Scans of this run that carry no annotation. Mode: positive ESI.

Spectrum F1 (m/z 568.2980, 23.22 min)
100.0135:113 100.0488:999 113.0557:155 117.0634:42 129.1001:130 155.0576:58 157.9084:46 164.2146:83 171.0579:127 181.0862:76 197.0951:42 233.1212:78 251.0510:117 251.0966:58 287.8568:83 299.1055:80 323.1241:97 353.3694:42 371.7266:42 381.7224:43 389.7208:67 545.1516:78

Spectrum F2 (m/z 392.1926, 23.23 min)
100.0456:999 101.0442:230 119.0597:145 136.9258:184 154.9172:60 183.1156:254 195.2063:47 199.1065:65 229.0550:119 232.8717:242 249.9241:40 270.9312:65 278.8027:104 302.1221:43 338.7940:48

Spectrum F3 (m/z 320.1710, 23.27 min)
100.0454:999 101.0501:118 115.0535:46 118.8405:47 124.0639:67 125.0628:281 128.8905:181 130.0856:66 144.9208:326 159.1099:254 163.0604:62 186.9070:181 192.9159:118 202.9067:342 205.9061:46 208.8905:46 217.0834:52 225.8747:265 230.9867:53 253.9948:48 282.1167:81 295.1287:46

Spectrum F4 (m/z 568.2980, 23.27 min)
100.0468:999 100.9906:51 101.0541:209 102.0594:75 121.0654:142 161.0820:51 179.0662:79 242.8512:143 271.8473:49 284.7784:126 330.1965:66 529.3190:41

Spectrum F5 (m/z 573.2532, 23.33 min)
145.0613:94 175.9030:18 259.1640:100 261.7124:57 261.7567:28 271.1165:74 289.8829:58 293.1485:40 293.1873:25 304.8048:21 313.9145:55 320.0093:24 343.1298:154 344.0745:19 344.1518:98 345.1274:80 381.7670:34 399.1052:37 459.1432:52 501.2390:24 533.0894:18 573.2497:999

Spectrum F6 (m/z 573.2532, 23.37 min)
149.0466:241 195.1003:408 212.9499:287 247.1441:651 298.1405:156 300.0955:219 310.8524:180 313.1302:233 325.1346:263 325.8237:353 330.8251:478 342.3972:190 343.1323:999 344.1360:204 355.7909:122 371.0352:159 397.2010:247 405.8352:264 469.9047:262 502.2002:154 503.2489:248 545.2242:177

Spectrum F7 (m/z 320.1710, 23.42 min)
100.0466:999 101.9557:170 109.9799:263 111.9877:64 114.8736:174 119.0453:148 123.0837:321 132.9219:119 132.9743:62 137.0986:51 140.9567:305 145.0948:68 146.9720:112 162.9033:80 176.9690:71 186.9107:103 187.9607:127 201.9177:88 202.9054:170 205.0999:53 214.2565:58 220.9198:159

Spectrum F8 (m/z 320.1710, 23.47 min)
100.0451:999 112.9091:163 125.0607:462 126.0647:220 127.8345:60 128.9431:480 128.9948:61 139.0253:379 140.9106:245 140.9404:114 142.9492:179 152.9018:266 156.8815:199 156.9146:151 172.9421:332 189.0173:253 202.9131:140 202.9475:53 266.8522:298 267.0571:75 267.2328:54 284.8540:66

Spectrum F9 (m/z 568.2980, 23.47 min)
100.0481:999 101.0485:111 203.0668:51 268.1268:50 300.0998:125 371.1348:66

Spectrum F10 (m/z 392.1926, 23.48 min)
100.0444:999 101.0424:166 108.9481:44 119.0479:182 138.9656:144 142.9113:194 159.1699:43 198.8785:297 204.8811:345 212.9458:43 225.0759:216 232.9857:69 249.1555:208 259.2879:90 280.9037:61 282.8612:185 286.7816:218 288.8561:54 291.6967:54 301.7935:113 372.7868:61 390.6903:44

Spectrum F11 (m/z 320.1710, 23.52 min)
100.0474:999 100.1154:43 105.0687:178 115.0490:83 134.0931:61 138.9886:129 140.9206:102 146.9724:73 162.9019:185 182.9026:119 183.0243:132 202.9029:165 206.1062:83

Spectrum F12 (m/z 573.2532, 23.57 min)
115.0865:51 129.0526:36 175.0672:45 187.1291:35 207.1098:60 225.0753:39 271.9099:35 301.0791:26 343.1419:187 343.7931:25 344.1556:87 345.1264:37 426.8145:34 429.1575:27 429.2187:25 435.7554:31 485.2059:57 501.2262:272 501.9666:26 502.2246:51 560.0779:27 573.2520:999

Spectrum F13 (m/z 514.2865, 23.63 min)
100.0455:999 109.0968:50 117.0623:84 118.9273:51 125.0910:173 135.8297:63 137.0870:431 147.9852:45 196.1055:182 198.9383:357 199.1296:136 215.1235:552 216.1395:94 220.8738:121 233.9672:52 241.1392:309 246.1151:67 304.8221:102 307.0175:59 416.1687:50 451.1072:47 451.2104:84

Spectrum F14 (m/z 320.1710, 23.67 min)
100.0434:999 100.0979:64 100.9853:115 101.0492:305 101.0904:66 111.8689:265 118.9218:170 120.8844:100 125.0611:579 128.9442:70 129.9033:131 140.0681:259 140.9131:69 145.0284:172 156.9506:83 164.8302:144 164.8520:113 174.0138:54 186.9098:260 197.9654:56 202.9090:262 220.9081:454

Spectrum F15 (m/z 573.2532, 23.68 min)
123.0756:52 189.9076:46 253.1006:41 271.1137:25 343.1329:537 343.6553:25 343.8869:25 344.1248:37 349.8096:23 354.1128:45 371.2493:34 473.1887:54 485.7636:25 489.2023:34 501.2281:302 502.2424:117 573.2496:999

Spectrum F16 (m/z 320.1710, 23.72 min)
100.0513:510 100.0919:87 120.1188:92 122.1037:392 123.0809:154 124.0975:78 125.0505:49 126.0637:423 133.9968:278 141.0144:62 151.8370:373 169.9308:62 200.9257:262 202.9077:816 213.1584:194 219.1876:154 220.9178:999 221.0383:63 234.7725:62 253.9905:87 262.8706:70 311.1137:63

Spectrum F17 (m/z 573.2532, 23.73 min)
109.0469:61 133.0838:15 217.1064:18 253.0972:18 271.1180:27 272.1137:19 273.1149:17 313.0335:17 319.0943:22 325.1160:29 343.1348:272 343.3585:13 344.1431:23 345.1370:18 409.1007:12 424.7316:21 456.0990:37 485.2137:16 501.2269:97 502.2258:34 529.2341:14 573.2526:999

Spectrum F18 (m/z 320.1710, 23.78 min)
100.0474:999 100.1037:74 101.0447:154 101.1389:55 106.0242:101 109.9438:126 120.9941:533 124.1035:54 124.1190:50 125.0552:281 132.8642:290 136.9280:149 142.9524:300 149.0585:60 167.9412:67 178.9576:90 214.8755:69 218.0122:162 256.8233:251 256.9113:73 261.1398:96 288.2456:60

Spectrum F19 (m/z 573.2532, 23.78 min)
100.0437:31 253.1066:35 271.1153:27 326.1260:20 343.1365:446 344.1363:30 501.2303:207 573.2533:999

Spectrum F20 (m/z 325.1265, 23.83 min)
118.0862:111 120.8752:367 122.9664:254 124.9377:462 135.9397:133 154.8719:232 156.0437:87 162.0555:155 177.9281:66 178.8852:189 184.8561:135 184.9011:999 186.9190:252 196.8741:140 214.8630:153 220.9163:532 222.0377:77 250.9804:297 256.8755:99 261.2868:133 315.6964:69 318.1145:71

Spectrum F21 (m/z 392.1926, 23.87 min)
100.0480:999 100.0943:46 128.9924:442 131.9088:55 141.9145:49 169.0855:184 206.9118:61 216.8953:159 217.1595:109 224.8707:98 231.9267:163 232.8870:87 266.2607:48 277.0818:212 278.7006:71 281.9455:65 286.7896:63 313.9579:42 347.9483:40 356.8028:46 363.7348:46

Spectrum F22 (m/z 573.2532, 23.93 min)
181.0795:21 227.0923:26 253.1012:35 271.1155:30 343.1371:347 344.1451:83 457.2108:20 458.1959:15 485.1998:18 501.2260:179 502.2369:68 573.2540:999

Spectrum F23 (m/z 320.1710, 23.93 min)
100.0469:999 101.0539:300 103.0431:49 111.8963:53 112.8972:391 117.0360:174 118.9168:273 125.0585:166 126.9341:108 127.1512:42 130.1248:42 142.0763:52 142.9068:92 143.9775:48 144.9169:203 167.9187:80 182.9365:59 196.0241:97 202.9115:208 216.9374:146

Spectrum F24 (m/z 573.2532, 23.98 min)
157.1296:19 222.0630:19 271.1143:78 272.1145:29 343.1369:395 344.1421:34 501.2342:159 502.2329:49 573.2513:999

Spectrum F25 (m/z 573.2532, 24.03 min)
271.1169:50 325.1237:35 343.1385:291 343.6847:12 344.1356:78 369.1360:27 485.2019:14 501.2357:128 502.2346:43 573.2524:999

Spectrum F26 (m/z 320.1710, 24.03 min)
100.0504:999 101.0417:60 110.0530:317 111.9785:128 112.0057:48 119.1478:54 122.9629:48 125.0606:477 128.9400:303 132.9036:229 162.0800:256 168.0872:63 184.9877:155 202.9043:160 206.1079:333 214.8566:351 215.8546:127 220.9073:63 256.8317:140 256.8776:55 282.2206:75 286.7896:61

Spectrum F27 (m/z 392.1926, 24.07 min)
100.0430:731 100.9464:421 101.0583:226 112.9281:126 112.9896:999 116.0480:265 134.0720:258 140.9106:348 155.0736:142 170.9351:88 172.9476:312 184.0042:87 214.8555:87 216.8985:290 248.0951:129 258.1571:99 269.7978:90 276.8394:316 276.8825:119 291.3251:185 296.9358:94 300.8531:240

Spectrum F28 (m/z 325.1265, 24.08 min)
100.0491:323 103.9858:68 105.0333:999 105.0666:551 131.0814:443 135.0416:129 135.0673:108 142.0660:401 155.8718:176 162.1208:99 164.8692:110 174.8775:150 176.8853:222 179.0223:342 180.8689:349 202.9080:381 202.9577:98 208.9377:138 214.9092:196 220.9177:375 244.8888:79 279.0721:66

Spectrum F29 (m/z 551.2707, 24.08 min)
100.0461:999 101.0472:96 119.0850:153 129.0999:125 145.9922:45 184.1984:45 192.0804:68 237.0972:85 248.0610:43 310.1338:102 315.0944:51 328.3807:52 336.1172:313 336.1859:57 387.0833:167 399.8711:96 400.8656:81 434.1849:75 494.1556:42 501.1547:59 501.6768:41

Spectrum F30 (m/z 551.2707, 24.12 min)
100.0467:999 101.0480:190 112.0486:168 113.0568:431 118.9925:70 143.0681:205 146.9366:237 154.9017:66 155.0798:58 230.2496:284 255.1571:105 256.8507:67 303.7972:62 319.1278:89 393.0779:114 399.1350:81 410.5038:54 431.3257:66 458.7198:58 480.5278:73 520.0455:66 523.0143:62

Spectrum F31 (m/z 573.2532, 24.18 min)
253.1042:44 271.1205:42 343.1348:316 344.1389:63 345.1406:18 458.2070:13 485.2031:35 501.2323:104 502.2374:43 573.2535:999

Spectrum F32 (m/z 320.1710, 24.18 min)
100.0459:999 101.0431:212 107.0820:110 111.8896:133 114.9532:81 120.9535:656 132.9732:45 134.9160:166 140.9628:66 169.0661:315 180.0883:78 183.7869:45 186.1307:88 220.9159:274 225.1363:79 239.8318:46 240.8634:192 249.1102:59 251.2018:73 252.0981:56 287.3036:52 316.8497:48

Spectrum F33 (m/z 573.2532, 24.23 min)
253.1069:20 254.1032:12 271.1127:27 289.1174:16 325.1291:22 343.1362:287 344.1434:61 429.2029:13 457.2079:21 485.1981:26 501.2283:142 502.2304:29 503.2372:20 555.2260:15 573.2535:999

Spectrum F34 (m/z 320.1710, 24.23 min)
100.0081:85 100.0454:999 122.0911:74 129.9812:194 130.9134:87 157.0954:43 161.1164:86 170.9471:171 172.9258:59 202.9048:60 216.8250:46 220.9131:79 242.8816:171 256.8315:153

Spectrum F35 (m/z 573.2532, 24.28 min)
271.1174:36 325.1264:20 343.1382:394 344.1434:25 485.2001:23 501.2327:126 502.2393:44 573.2527:999

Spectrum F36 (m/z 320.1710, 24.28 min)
100.0476:999 101.0563:147 125.0584:201 128.9563:60 140.9473:121 144.0840:82 145.0651:82 220.9131:83 229.8844:83

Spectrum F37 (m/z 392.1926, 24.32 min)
100.0462:999 100.9597:89 102.9849:46 136.9237:99 140.9170:49 234.8961:227 234.9477:55 260.9615:167 261.0175:48 278.0457:148 340.6964:40 383.4113:53

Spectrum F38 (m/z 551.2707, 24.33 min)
100.0495:999 101.0470:473 101.1031:165 115.0766:268 117.8942:243 140.0597:146 149.1374:158 158.0760:70 173.1290:139 202.8028:70 226.9678:225 251.0960:122 291.0897:336 291.6854:113 323.1526:138 370.9169:209 389.1227:122 420.1608:250 494.2753:130 507.2147:70 517.8417:77 535.2707:99

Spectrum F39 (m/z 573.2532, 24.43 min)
253.1056:20 271.1128:41 272.1187:24 313.1617:20 325.1242:44 343.1371:360 344.1398:51 485.1888:21 486.2097:19 501.2328:188 502.2318:59 504.2311:16 529.2284:15 573.2535:999

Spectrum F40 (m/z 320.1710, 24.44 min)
100.0466:999 101.0583:239 120.8837:154 123.0478:44 124.9487:130 124.9737:66 125.0592:205 173.9766:47 178.0097:245 184.8894:73 199.9499:140 232.8752:97 240.8926:59

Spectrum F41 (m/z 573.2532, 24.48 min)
104.0539:15 253.1107:31 271.1160:89 289.1306:16 325.1155:21 343.1354:363 344.1422:61 485.1893:18 501.2349:204 502.2380:64 573.2523:999

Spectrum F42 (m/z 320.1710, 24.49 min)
100.0480:999 101.0628:210 109.0235:202 117.0278:130 117.0573:84 119.0574:144 119.1291:45 137.0691:111 155.0819:53 162.9979:240 164.0083:136 184.2117:164 195.1841:42 202.9104:519 220.9137:207 239.0722:99 274.8356:188 294.1605:75

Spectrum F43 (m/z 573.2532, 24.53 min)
271.1170:35 325.1247:18 343.1358:321 344.1343:21 485.2024:32 501.2286:127 502.2348:44 573.2540:999

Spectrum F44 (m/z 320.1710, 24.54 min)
100.0479:999 111.0433:84 112.1152:92 117.0395:52 125.0577:83 135.0288:72 136.9328:55 146.8790:76 149.9949:88 150.0213:50 160.9059:85 171.0579:52 172.0630:113 184.8996:280 202.9101:96 214.1994:80 220.9275:64 228.0104:58 240.0110:76 275.0091:132

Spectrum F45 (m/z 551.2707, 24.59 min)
100.0454:999 100.1141:124 101.0501:82 119.0533:132 133.0925:62 165.0449:63 171.0597:216 176.9820:117 178.9095:65 181.0806:295 191.0756:288 200.1803:112 240.1259:155 249.1029:174 249.1575:55 317.9329:243 332.1231:56 402.8207:343 425.1626:71 431.7250:103 443.8117:178 533.3008:93

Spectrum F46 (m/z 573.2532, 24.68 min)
271.1191:49 289.1102:13 343.1378:316 344.1358:61 485.1984:31 501.2316:98 502.2340:54 573.2521:999

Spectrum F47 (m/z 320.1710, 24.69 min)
100.0466:999 101.0433:94 131.0852:72 144.9156:66 165.7929:65 171.1004:158 184.8562:47 187.0358:105 195.0866:89 200.9277:114 202.9125:69 220.9066:225 241.0483:102 262.8879:66

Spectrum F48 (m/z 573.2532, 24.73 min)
187.1033:12 214.0688:18 253.1054:21 271.1153:32 289.1264:18 325.1288:27 343.1377:288 344.1357:80 345.1375:18 413.1756:13 501.2310:175 502.2307:48 573.2535:999

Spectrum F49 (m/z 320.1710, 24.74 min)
100.0474:999 101.0599:109 105.0662:72 111.8931:127 112.8959:45 113.0541:52 124.9995:98 125.0581:101 138.0163:78 140.9158:140 140.9529:154 151.0121:82 202.9132:255 204.8713:63 229.0459:41 258.8671:112 275.0025:52

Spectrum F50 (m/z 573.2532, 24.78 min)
253.1009:16 271.1173:44 325.1182:29 343.1387:359 344.1397:78 345.1380:18 413.1631:20 485.2126:25 501.2327:125 502.2361:49 573.2532:999

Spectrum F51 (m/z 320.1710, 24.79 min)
100.0482:999 100.1075:57 107.9870:113 113.0633:44 125.0617:332 127.0634:100 132.0881:173 145.1060:62 146.9581:58 156.0687:87 159.9084:48 167.1149:126 169.0315:119 178.9493:46 184.8976:48 197.9496:42 203.0824:48 203.2525:78 203.9114:50 204.1753:42 209.1328:258 277.0435:65

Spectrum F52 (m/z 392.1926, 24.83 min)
100.0441:999 107.0551:300 125.0135:310 129.9747:88 146.8578:249 154.9780:208 155.1440:59 162.9074:56 177.9437:220 187.1176:97 199.1459:178 200.0183:53 214.8569:112 216.8589:581 230.8336:140 252.1810:79 259.2817:53 274.8192:52 288.8413:83 328.9878:58 337.6781:52 381.9754:62

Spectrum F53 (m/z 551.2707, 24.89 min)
100.0476:999 110.0694:52 129.1124:41 211.1392:73 236.1628:44 246.0832:82 277.0961:105 323.0816:78 330.8062:51 444.6554:103

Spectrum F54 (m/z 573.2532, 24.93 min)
253.1011:19 271.1179:65 325.1250:15 343.1385:318 344.1422:42 413.1709:25 458.2135:15 485.1946:34 501.2293:193 502.2313:42 503.2373:16 573.2526:999

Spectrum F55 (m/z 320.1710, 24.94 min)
100.0427:999 106.0694:415 115.0533:151 115.0932:49 118.0015:76 120.9071:279 125.0566:529 140.9248:767 140.9832:111 171.0121:229 173.9501:245 176.9029:159 186.9160:71 186.9405:48 202.9251:94 205.7814:57 220.9090:177 236.0046:452 262.8817:106 284.8734:48

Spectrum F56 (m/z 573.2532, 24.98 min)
253.1097:26 271.1147:31 325.1341:18 343.1354:314 344.1441:21 345.1286:20 485.2019:13 487.1859:13 501.2341:155 502.2325:33 573.2535:999

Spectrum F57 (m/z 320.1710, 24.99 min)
100.0478:999 100.0885:59 109.0974:113 118.9137:159 119.0429:57 124.9888:142 125.0592:197 125.0984:41 136.9230:89 138.8752:44 144.9098:187 146.9241:116 146.9587:57 152.8981:211 164.0582:330 171.0654:90 174.8794:54 200.9230:251 202.9048:365 240.8670:80

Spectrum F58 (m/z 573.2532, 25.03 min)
117.0534:33 253.1095:30 271.1193:39 272.1183:21 286.7961:17 325.1339:29 343.1385:382 344.1401:57 501.2312:160 502.2398:44 573.2520:999

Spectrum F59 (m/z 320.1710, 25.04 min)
100.0467:999 100.0943:48 102.8786:78 118.0801:92 120.0922:125 145.0087:108 153.1007:68 156.8842:166 156.9695:66 163.0731:112 202.9043:296

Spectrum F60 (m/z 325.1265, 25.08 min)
100.0443:273 128.9601:182 136.9210:57 142.0762:450 147.0112:154 160.9147:65 164.7943:64 178.8890:999 179.0542:63 202.9170:72 204.9169:275 204.9590:56 209.7850:55 212.8812:139 220.9188:229 232.1063:78 244.8772:72 245.9714:73 251.1156:55 291.8627:64

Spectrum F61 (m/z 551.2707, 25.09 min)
100.0496:999 100.1286:78 101.0471:530 113.0619:384 152.0519:314 196.1572:87 207.0828:205 217.1114:132 223.0440:430 223.0931:161 234.1291:112 240.0996:218 240.1455:63 270.8645:86 300.9502:202 323.1996:188 326.8989:70 326.9753:83 353.7932:359 383.9711:99 451.1341:129 526.2714:85

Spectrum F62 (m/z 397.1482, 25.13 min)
113.9803:336 115.0532:196 115.0933:999 134.8851:286 135.0927:282 136.9310:488 143.1012:725 143.1362:154 174.0856:99 176.1158:112 198.0983:768 202.0047:349 220.9194:213 233.0882:200 235.1228:530 241.9641:225 246.8866:336 262.8334:153 294.7864:325 297.1320:239 300.9840:132 322.7102:153

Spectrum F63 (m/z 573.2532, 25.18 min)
205.0122:15 271.1143:70 325.1323:25 343.1366:324 344.1412:117 345.1445:21 501.2324:144 502.2300:56 573.2521:999

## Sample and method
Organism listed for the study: Homo sapiens
Instrument: 6530 QTOF
Dataset: sildenafil human invitro metabolites as time
